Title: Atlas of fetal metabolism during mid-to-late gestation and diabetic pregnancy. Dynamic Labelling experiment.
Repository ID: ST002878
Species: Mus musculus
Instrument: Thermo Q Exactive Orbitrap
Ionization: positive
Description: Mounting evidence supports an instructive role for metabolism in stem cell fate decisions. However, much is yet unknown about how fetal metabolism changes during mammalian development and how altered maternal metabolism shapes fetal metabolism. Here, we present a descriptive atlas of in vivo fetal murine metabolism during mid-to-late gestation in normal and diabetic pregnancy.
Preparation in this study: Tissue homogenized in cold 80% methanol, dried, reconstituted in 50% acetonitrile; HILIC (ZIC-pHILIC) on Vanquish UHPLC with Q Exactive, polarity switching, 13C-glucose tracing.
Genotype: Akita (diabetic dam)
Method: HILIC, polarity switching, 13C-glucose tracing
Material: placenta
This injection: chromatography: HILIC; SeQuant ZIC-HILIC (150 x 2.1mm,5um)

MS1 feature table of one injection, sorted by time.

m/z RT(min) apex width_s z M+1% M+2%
122.096 7.93 1.4e4 301 - - -
212.032 7.93 1.3e4 24 - - -
135.080 7.93 6.3e3 24 - - -
450.156 7.98 4.9e4 17 - - -
229.087 7.98 3.2e4 13 - - -
584.157 7.98 2.9e4 34 - - -
263.073 7.98 2.1e4 37 - - -
194.032 7.98 1.8e4 27 - - -
546.201 7.98 1.6e4 34 - - -
195.016 7.98 1.5e4 13 - - -
428.175 7.98 1.2e4 13 - - -
213.040 7.98 1.2e4 17 - - -
374.120 7.98 1.0e4 17 - - -
114.128 7.98 6.1e3 30 - - -
652.050 8.04 8.1e4 14 - - -
405.008 8.04 7.1e4 17 - - -
144.065 8.04 5.7e4 20 - - -
168.065 8.04 4.3e4 20 - - -
239.031 8.04 4.2e4 20 - - -
637.134 8.04 3.3e4 14 - - -
193.094 8.04 3.1e4 40 - - -
646.042 8.04 3.1e4 14 - - -
126.055 8.04 2.4e4 24 - - -
123.044 8.04 2.4e4 20 - - -
426.989 8.04 1.9e4 17 - - -
257.074 8.04 1.3e4 17 - - -
422.034 8.04 1.3e4 17 - - -
614.106 8.04 1.2e4 14 - - -
277.094 8.04 1.2e4 37 - - -
242.078 8.04 1.2e4 14 - - -
246.079 8.04 1.1e4 27 - - -
625.113 8.04 1.0e4 17 - - -
84.081 8.04 7.7e3 115 - - -
111.044 8.04 7.3e3 27 - - -
105.070 8.04 7.0e3 20 - - -
236.080 8.04 6.7e3 24 - - -
315.079 8.10 7.4e4 47 1 11 -
284.171 8.10 6.5e4 17 - - -
95.086 8.10 6.3e4 362 1 14 -
248.160 8.10 5.4e4 17 - - -
235.092 8.10 4.9e4 20 - - -
217.081 8.10 4.8e4 20 - - -
207.972 8.10 4.7e4 20 - - -
236.072 8.10 4.4e4 50 - - -
576.191 8.10 4.3e4 27 1 19 -
293.083 8.10 4.0e4 17 - - -
771.087 8.10 3.3e4 17 - - -
163.060 8.10 2.9e4 34 - - -
96.045 8.10 1.0e4 30 - - -
367.120 8.10 9.0e3 13 - - -
330.072 8.10 9.0e3 34 - - -
150.112 8.10 5.5e3 108 - - -
102.055 8.15 7.9e4 24 - - -
749.105 8.15 6.2e4 13 1 23 -
172.071 8.15 6.0e4 17 - - -
325.112 8.15 5.7e4 31 1 14 -
212.105 8.15 4.9e4 23 - - -
164.074 8.15 4.8e4 13 - - -
262.102 8.15 2.9e4 24 - - -
221.076 8.15 1.7e4 20 - - -
180.087 8.15 1.7e4 30 - - -
223.945 8.15 1.3e4 17 - - -
241.985 8.15 1.2e4 26 - - -
167.979 8.15 1.1e4 30 - - -
471.999 8.15 1.0e4 17 - - -
244.092 8.15 1.0e4 14 - - -
342.138 8.15 9.6e3 24 - - -
371.124 8.15 7.1e3 14 - - -
450.017 8.21 7.3e4 20 1 11 -
569.054 8.21 7.0e4 17 - - -
130.159 8.21 6.3e4 23 - - -
276.166 8.21 6.0e4 34 - - -
182.057 8.21 4.3e4 17 - - -
348.990 8.21 3.4e4 23 - - -
591.036 8.21 2.0e4 20 - - -
364.993 8.21 1.9e4 17 - - -
314.122 8.21 1.7e4 14 - - -
732.207 8.21 1.7e4 30 3 132 -
375.095 8.21 1.6e4 17 - - -
732.055 8.21 1.6e4 14 - - -
231.026 8.21 1.4e4 20 - - -
490.008 8.21 1.2e4 17 - - -
142.031 8.21 1.1e4 17 - - -
143.023 8.21 1.0e4 14 - - -
272.088 8.21 7.9e3 13 - - -
215.102 8.21 5.7e3 20 - - -
179.063 8.21 5.5e3 68 - - -
171.109 8.21 5.1e3 30 - - -
353.113 8.26 7.6e4 20 - - -
298.096 8.26 7.2e4 20 - - -
179.982 8.26 6.3e4 23 - - -
424.063 8.26 4.8e4 14 - - -
446.045 8.26 4.7e4 17 - - -
205.035 8.26 4.1e4 20 - - -
798.864 8.26 3.9e4 27 - - -
161.992 8.26 3.0e4 23 - - -
468.027 8.26 3.0e4 20 - - -
798.680 8.26 2.8e4 27 - - -
290.145 8.26 2.7e4 17 - - -
212.081 8.26 2.5e4 13 - - -
587.063 8.26 2.2e4 14 - - -
112.108 8.26 2.1e4 44 - - -
878.549 8.26 2.1e4 34 - - -
878.950 8.26 2.0e4 30 - - -
878.649 8.26 1.9e4 23 - - -
343.011 8.26 1.8e4 20 - - -
223.074 8.26 1.5e4 10 - - -
710.072 8.26 1.4e4 14 - - -
488.001 8.26 1.3e4 17 - - -
264.089 8.26 1.1e4 14 - - -
138.091 8.26 4.7e3 37 - - -
327.008 8.32 8.7e4 26 - - -
335.072 8.32 8.0e4 20 1 9 -
798.954 8.32 6.7e4 23 - - -
799.137 8.32 4.7e4 23 - - -
220.003 8.32 4.2e4 20 - - -
799.045 8.32 4.2e4 27 - - -
732.375 8.32 4.2e4 27 - - -
810.686 8.32 3.7e4 10 - - -
201.964 8.32 3.7e4 26 - - -
148.071 8.32 3.6e4 13 - - -
268.102 8.32 3.5e4 16 - - -
262.139 8.32 3.3e4 20 - - -
124.937 8.32 3.1e4 40 - - -
304.160 8.32 2.9e4 30 - - -
245.074 8.32 2.9e4 17 - - -
639.122 8.32 2.7e4 17 - - -
732.290 8.32 2.2e4 30 3 146 -
732.708 8.32 1.9e4 33 - - -
230.186 8.32 1.7e4 16 - - -
357.054 8.32 1.6e4 23 - - -
320.217 8.32 1.3e4 17 - - -
676.193 8.32 1.2e4 17 - - -
743.130 8.32 1.2e4 30 - - -
976.051 8.32 1.2e4 23 3 113 -
420.162 8.32 1.1e4 23 - - -
891.753 8.32 1.1e4 30 - - -
133.061 8.32 1.0e4 26 - - -
248.087 8.32 1.0e4 13 - - -
397.147 8.32 1.0e4 13 - - -
114.119 8.32 9.4e3 219 - - -
342.982 8.32 9.1e3 20 - - -
124.039 8.32 8.7e3 926 - - -
975.941 8.32 8.2e3 20 3 174 -
205.081 8.32 6.8e3 14 - - -
333.085 8.32 6.0e3 23 - - -
743.380 8.32 5.6e3 27 - - -
225.123 8.32 5.3e3 34 - - -
308.090 8.38 8.1e4 47 - - -
175.082 8.38 6.2e4 17 - - -
137.046 8.38 5.6e4 20 - - -
798.773 8.38 4.5e4 27 - - -
275.170 8.38 4.0e4 16 - - -
253.008 8.38 3.0e4 27 - - -
349.053 8.38 2.7e4 16 - - -
799.227 8.38 2.5e4 30 - - -
810.595 8.38 2.4e4 23 - - -
422.223 8.38 2.1e4 13 - - -
810.778 8.38 1.9e4 23 - - -
799.317 8.38 1.8e4 30 - - -
976.166 8.38 1.5e4 23 - - -
303.176 8.38 1.5e4 10 - - -
444.959 8.38 1.3e4 13 - - -
743.046 8.38 1.1e4 27 - - -
676.114 8.38 1.0e4 23 - - -
213.015 8.38 8.7e3 13 - - -
305.948 8.43 3.1e4 23 - - -
732.458 8.43 2.6e4 34 - - -
810.504 8.43 2.3e4 34 - - -
878.749 8.43 1.9e4 30 - - -
283.966 8.43 1.9e4 20 - - -
810.413 8.43 1.8e4 30 - - -
891.555 8.43 1.3e4 33 - - -
321.951 8.43 9.9e3 16 - - -
810.961 8.43 9.6e3 30 - - -
112.076 8.43 9.4e3 57 - - -
321.922 8.43 9.3e3 13 - - -
976.499 8.43 9.2e3 27 - - -
732.791 8.43 7.3e3 30 - - -
878.447 8.43 7.3e3 40 - - -
293.097 8.49 4.5e4 16 - - -
147.112 8.49 4.4e4 20 - - -
152.070 8.49 3.4e4 23 - - -
298.136 8.49 2.5e4 16 - - -
110.060 8.49 2.4e4 27 - - -
748.295 8.49 2.3e4 16 - - -
191.066 8.49 2.1e4 16 - - -
372.189 8.49 1.7e4 27 - - -
878.849 8.49 1.7e4 34 - - -
220.057 8.49 1.5e4 17 - - -
810.322 8.49 1.3e4 37 - - -
401.917 8.49 9.9e3 13 - - -
198.076 8.49 8.2e3 17 - - -
213.123 8.49 7.2e3 98 - - -
425.907 8.49 6.1e3 20 - - -
124.076 8.49 5.7e3 26 - - -
338.075 8.54 6.6e4 13 - - -
109.029 8.54 6.1e4 23 1 9 -
562.153 8.54 5.4e4 17 1 21 -
262.906 8.54 3.7e4 26 - - -
234.144 8.54 3.5e4 30 - - -
380.857 8.54 1.6e4 17 - - -
382.864 8.54 1.4e4 20 - - -
377.144 8.54 1.4e4 43 - - -
482.196 8.54 1.2e4 13 - - -
287.063 8.54 1.1e4 13 - - -
207.005 8.54 9.9e3 17 - - -
115.049 8.54 8.8e3 23 - - -
176.961 8.54 8.8e3 26 - - -
244.895 8.54 8.2e3 23 - - -
179.048 8.54 6.0e3 33 - - -
447.066 8.60 7.6e4 17 - - -
293.083 8.60 2.3e4 17 - - -
300.890 8.60 1.3e4 30 - - -
158.922 8.60 1.1e4 30 - - -
219.133 8.60 1.0e4 30 - - -
584.134 8.60 8.7e3 14 - - -
112.039 8.60 7.8e3 14 - - -
278.880 8.60 7.6e3 17 - - -
322.872 8.60 6.3e3 27 - - -
238.179 8.60 3.8e3 23 - - -
283.018 8.66 5.2e4 27 - - -
346.040 8.66 3.9e4 17 - - -
178.992 8.66 3.5e4 23 - - -
233.149 8.66 3.1e4 13 - - -
289.161 8.66 2.1e4 17 - - -
180.904 8.66 1.5e4 54 - - -
743.295 8.66 1.2e4 30 - - -
298.992 8.66 4.6e3 17 - - -
204.134 8.71 5.3e4 17 - - -
631.147 8.71 4.2e4 17 1 22 -
290.145 8.71 3.3e4 14 - - -
220.925 8.71 2.0e4 72 - - -
112.109 8.71 1.3e4 34 - - -
653.129 8.71 1.3e4 14 - - -
256.074 8.71 1.2e4 20 - - -
83.086 8.71 1.1e4 113 - - -
187.107 8.71 9.1e3 14 - - -
249.046 8.71 7.9e3 17 - - -
354.035 8.71 6.9e3 44 - - -
246.036 8.71 6.2e3 20 - - -
169.133 8.71 4.0e3 24 - - -
164.930 8.77 6.9e4 81 - - -
313.028 8.77 4.0e4 17 - - -
237.015 8.77 3.2e4 17 - - -
140.994 8.77 1.6e4 14 - - -
528.078 8.77 1.4e4 14 - - -
181.008 8.77 1.4e4 23 - - -
222.015 8.77 1.1e4 14 - - -
216.066 8.77 1.1e4 44 - - -
647.115 8.77 1.0e4 24 - - -
252.992 8.77 9.1e3 20 - - -
284.888 8.77 8.1e3 38 - - -
191.010 8.77 7.3e3 14 - - -
193.094 8.82 8.8e4 27 1 7 -
273.036 8.82 3.9e4 24 - - -
261.120 8.82 3.5e4 85 - - -
244.078 8.82 2.8e4 13 - - -
112.117 8.82 1.7e4 74 - - -
144.993 8.82 1.5e4 41 - - -
265.007 8.82 1.5e4 17 - - -
139.039 8.82 1.4e4 17 - - -
116.143 8.82 1.3e4 27 - - -
260.052 8.82 1.2e4 14 - - -
335.010 8.82 1.1e4 17 - - -
338.143 8.82 1.1e4 41 - - -
285.120 8.82 8.6e3 44 - - -
185.153 8.82 4.1e3 38 - - -
262.150 8.88 4.7e4 17 - - -
487.164 8.88 3.8e4 24 1 18 -
145.049 8.88 2.4e4 40 - - -
85.029 8.88 1.4e4 27 - - -
303.046 8.88 1.3e4 31 - - -
708.253 8.88 1.2e4 24 - - -
121.966 8.88 1.0e4 199 - - -
171.101 8.88 5.4e3 23 - - -
195.138 8.88 5.3e3 34 - - -
144.982 8.93 6.0e4 202 - - -
730.235 8.93 3.8e4 27 1 28 -
543.130 8.93 2.6e4 24 1 21 -
590.107 8.93 2.2e4 17 - - -
738.243 8.93 2.0e4 20 - - -
292.981 8.93 1.9e4 17 - - -
286.989 8.93 1.7e4 20 - - -
595.062 8.93 1.6e4 14 - - -
587.096 8.93 1.3e4 14 - - -
505.175 8.93 1.1e4 20 - - -
592.052 8.93 9.6e3 14 - - -
730.981 8.93 8.1e3 14 - - -
880.320 8.93 7.3e3 31 - - -
856.616 8.93 6.9e3 24 - - -
330.072 8.93 5.9e3 24 - - -
880.173 8.93 5.6e3 34 - - -
129.138 8.93 5.4e3 24 - - -
193.158 8.93 4.9e3 44 - - -
103.956 8.93 4.6e3 24 - - -
114.128 8.93 4.4e3 54 - - -
138.066 8.93 4.1e3 20 - - -
133.101 8.93 3.9e3 37 - - -
180.101 8.93 3.7e3 17 - - -
611.024 8.99 6.4e4 17 1 22 -
199.032 8.99 3.4e4 17 - - -
298.052 8.99 2.8e4 14 - - -
567.060 8.99 2.5e4 17 - - -
274.970 8.99 2.5e4 17 - - -
134.045 8.99 2.3e4 21 - - -
633.005 8.99 2.1e4 21 - - -
307.032 8.99 1.5e4 14 - - -
201.098 8.99 1.3e4 14 - - -
404.094 8.99 1.1e4 14 - - -
705.793 8.99 1.0e4 17 - - -
617.044 8.99 8.2e3 14 - - -
329.156 8.99 7.8e3 24 - - -
123.964 8.99 5.1e3 28 - - -
617.946 9.05 5.6e4 21 - - -
617.821 9.05 3.9e4 24 2 65 -
706.223 9.05 3.8e4 21 - - -
706.080 9.05 3.6e4 24 - - -
102.128 9.05 3.4e4 24 - - -
252.048 9.05 2.7e4 78 - - -
706.367 9.05 2.6e4 17 - - -
823.593 9.05 2.2e4 21 - - -
823.424 9.05 2.0e4 21 3 84 -
706.510 9.05 1.9e4 17 - - -
988.110 9.05 1.8e4 17 - - -
823.926 9.05 1.4e4 24 - - -
618.447 9.05 1.4e4 27 - - -
112.076 9.05 9.3e3 54 - - -
987.911 9.05 8.8e3 17 - - -
160.967 9.05 6.7e3 88 - - -
319.160 9.05 5.9e3 17 - - -
140.070 9.05 5.2e3 45 - - -
175.090 9.05 4.2e3 31 - - -
369.022 9.05 4.2e3 27 - - -
618.071 9.11 4.9e4 17 - - -
289.161 9.11 3.8e4 14 - - -
618.197 9.11 3.4e4 24 - - -
705.937 9.11 2.6e4 21 - - -
209.068 9.11 2.1e4 34 - - -
617.695 9.11 1.7e4 21 - - -
538.081 9.11 1.7e4 14 - - -
492.239 9.11 1.6e4 14 - - -
988.311 9.11 1.2e4 17 - - -
464.233 9.11 1.2e4 14 - - -
988.511 9.11 1.0e4 21 - - -
706.652 9.11 9.0e3 14 - - -
421.172 9.11 8.7e3 129 - - -
152.056 9.17 5.8e4 17 - - -
386.046 9.17 3.5e4 17 - - -
326.982 9.17 1.1e4 31 - - -
265.055 9.17 9.2e3 31 - - -
246.921 9.17 4.5e3 41 - - -
98.984 9.22 8.3e4 20 - - -
225.015 9.22 8.0e4 17 - - -
243.073 9.22 4.8e4 24 - - -
305.000 9.22 4.6e4 17 - - -
207.005 9.22 3.9e4 17 - - -
109.029 9.22 2.4e4 20 - - -
133.059 9.22 1.8e4 14 - - -
362.118 9.22 1.6e4 14 - - -
145.097 9.22 1.5e4 27 - - -
289.038 9.22 1.5e4 14 - - -
333.057 9.22 1.4e4 24 - - -
278.063 9.22 1.2e4 14 - - -
231.035 9.22 1.2e4 14 - - -
140.010 9.22 1.2e4 14 - - -
679.494 9.22 1.0e4 17 - - -
596.560 9.22 1.0e4 27 - - -
856.450 9.22 9.7e3 41 - - -
249.046 9.22 6.2e3 14 - - -
856.699 9.22 6.2e3 20 - - -
144.138 9.22 6.1e3 67 - - -
536.163 9.22 5.1e3 61 - - -
681.210 9.28 8.3e4 17 - - -
175.082 9.28 7.7e4 17 - - -
308.090 9.28 7.0e4 17 - - -
573.947 9.28 4.2e4 17 - - -
794.410 9.28 3.3e4 20 3 85 -
681.496 9.28 3.0e4 24 - - -
375.113 9.28 2.8e4 13 - - -
794.243 9.28 2.6e4 20 3 139 -
680.780 9.28 2.1e4 20 - - -
545.957 9.28 1.8e4 17 - - -
589.950 9.28 1.5e4 17 - - -
595.809 9.28 1.4e4 24 - - -
567.967 9.28 1.2e4 17 - - -
594.558 9.28 1.2e4 31 - - -
671.923 9.28 1.1e4 17 - - -
567.939 9.28 1.1e4 13 - - -
233.149 9.28 1.0e4 13 - - -
185.117 9.28 4.7e3 68 - - -
112.118 9.28 4.2e3 31 - - -
681.067 9.33 8.3e4 20 - - -
680.924 9.33 5.5e4 20 - - -
596.059 9.33 5.1e4 17 - - -
681.353 9.33 4.9e4 24 - - -
596.185 9.33 4.4e4 20 - - -
148.060 9.33 4.0e4 17 - - -
596.310 9.33 3.8e4 20 - - -
595.932 9.33 3.5e4 20 2 47 -
